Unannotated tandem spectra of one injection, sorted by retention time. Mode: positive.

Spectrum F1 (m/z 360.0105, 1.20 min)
125.985:100 132.004:65 141.959:86 143.997:35 147.030:21 150.013:46 159.969:40 186.956:20 194.116:43 200.236:38 226.950:19 229.085:33 251.068:33 360.007:33

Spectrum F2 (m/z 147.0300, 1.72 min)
84.960:30 97.968:11 113.963:20 118.087:12 125.985:86 128.950:10 132.003:68 140.067:31 141.958:100 143.997:31 147.031:22

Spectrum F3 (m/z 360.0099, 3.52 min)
84.960:26 125.986:95 132.003:48 141.958:31 143.996:49 147.030:37 150.014:63 159.969:31 173.079:26 194.117:62 200.237:60 229.087:26 351.004:61 360.011:100

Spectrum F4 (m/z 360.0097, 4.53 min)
200.237:100 201.240:14

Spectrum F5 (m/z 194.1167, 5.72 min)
84.959:23 118.087:24 125.985:100 132.003:41 141.959:36 143.997:53 147.031:34 150.014:33 158.153:43 158.961:24 162.973:24 173.077:33 180.984:30 194.118:96

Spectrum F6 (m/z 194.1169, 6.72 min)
84.960:15 118.085:24 125.987:46 131.929:16 141.958:19 143.995:30 149.023:100 150.022:13 158.154:20 158.961:14 162.973:22 171.096:12 180.983:12 194.117:62

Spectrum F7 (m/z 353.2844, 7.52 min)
118.086:11 125.986:16 128.952:14 158.153:14 194.117:33 200.237:100 201.241:19 226.952:15 229.217:23 274.276:14 301.140:10 305.246:9 332.097:19 353.284:11

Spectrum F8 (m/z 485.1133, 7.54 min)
128.954:4 485.112:100

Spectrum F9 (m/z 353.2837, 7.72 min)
118.086:13 128.952:15 158.153:12 158.964:12 171.100:11 194.118:33 200.237:100 201.240:19 226.951:24 239.236:18 274.274:10 313.273:30 331.284:29 332.096:25

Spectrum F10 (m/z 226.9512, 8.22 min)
80.948:12 118.088:8 124.086:12 158.154:21 158.963:11 171.100:8 182.962:9 184.890:9 194.118:32 200.237:100 201.241:18 216.924:9 223.063:12 226.952:17

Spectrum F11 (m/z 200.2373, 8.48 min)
80.948:12 115.963:8 124.086:14 128.954:8 143.959:11 158.153:14 162.907:24 171.098:6 182.961:7 184.889:26 185.115:7 190.901:8 194.117:25 200.237:100

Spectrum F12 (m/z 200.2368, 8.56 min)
80.948:8 118.086:9 124.087:11 128.952:9 158.153:16 158.964:7 161.971:5 162.907:22 171.098:10 182.960:6 184.888:19 185.115:6 194.117:23 200.237:100

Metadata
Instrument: maXis
Method: C18 RP-UHPLC, Bruker maXis Impact
Run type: blank
Project: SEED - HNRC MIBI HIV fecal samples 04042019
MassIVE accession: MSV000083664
